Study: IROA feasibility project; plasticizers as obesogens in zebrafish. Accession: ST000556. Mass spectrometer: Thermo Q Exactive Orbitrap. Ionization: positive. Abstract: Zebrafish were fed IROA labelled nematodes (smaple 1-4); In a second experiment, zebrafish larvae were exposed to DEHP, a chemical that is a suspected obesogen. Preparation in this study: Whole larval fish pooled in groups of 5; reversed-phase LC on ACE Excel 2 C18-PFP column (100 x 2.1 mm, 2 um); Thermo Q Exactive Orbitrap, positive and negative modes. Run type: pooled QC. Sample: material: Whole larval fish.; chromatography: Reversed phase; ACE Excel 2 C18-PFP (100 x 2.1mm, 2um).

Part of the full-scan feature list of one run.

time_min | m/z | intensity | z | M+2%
0.82 | 215.052 | 2.2e5 | - | -
0.82 | 111.020 | 2.1e5 | - | -
0.82 | 244.078 | 2.0e5 | - | -
0.82 | 382.054 | 1.6e5 | - | -
0.82 | 214.065 | 1.6e5 | - | -
0.82 | 176.059 | 1.5e5 | - | -
0.82 | 329.142 | 9.0e5 | 1 | -
0.82 | 122.528 | 8.2e5 | - | -
0.82 | 274.068 | 5.1e5 | 2 | -
0.82 | 178.053 | 4.0e5 | - | -
0.82 | 265.000 | 3.6e5 | - | -
0.82 | 103.039 | 2.5e5 | - | -
0.82 | 263.052 | 2.4e5 | - | -
0.82 | 351.125 | 2.2e5 | - | -
0.82 | 258.094 | 2.1e5 | 2 | -
0.82 | 115.087 | 1.0e6 | - | -
0.82 | 134.044 | 5.9e5 | - | -
0.82 | 105.104 | 5.4e5 | - | -
0.82 | 132.035 | 4.8e5 | - | -
0.82 | 204.562 | 3.2e5 | - | -
0.82 | 191.102 | 3.1e5 | - | -
0.82 | 91.027 | 2.2e5 | - | -
0.82 | 259.074 | 2.1e5 | - | -
0.82 | 210.097 | 1.6e5 | - | -
0.82 | 188.091 | 1.6e5 | - | -
0.82 | 162.112 | 1.5e5 | - | -
0.83 | 121.068 | 5.2e5 | - | -
0.83 | 193.070 | 4.4e5 | - | -
0.83 | 111.518 | 2.0e5 | - | -
0.83 | 120.025 | 1.5e5 | - | -
0.83 | 182.048 | 1.3e6 | - | -
0.83 | 155.028 | 8.1e5 | - | -
0.83 | 152.046 | 5.0e5 | - | -
0.83 | 237.062 | 3.7e5 | - | -
0.83 | 131.070 | 2.8e5 | - | -
0.83 | 123.544 | 1.8e5 | - | -
0.83 | 176.066 | 2.7e5 | - | -
0.84 | 156.026 | 1.7e5 | - | -
0.84 | 133.049 | 1.1e6 | - | -
0.84 | 154.026 | 5.9e5 | - | -
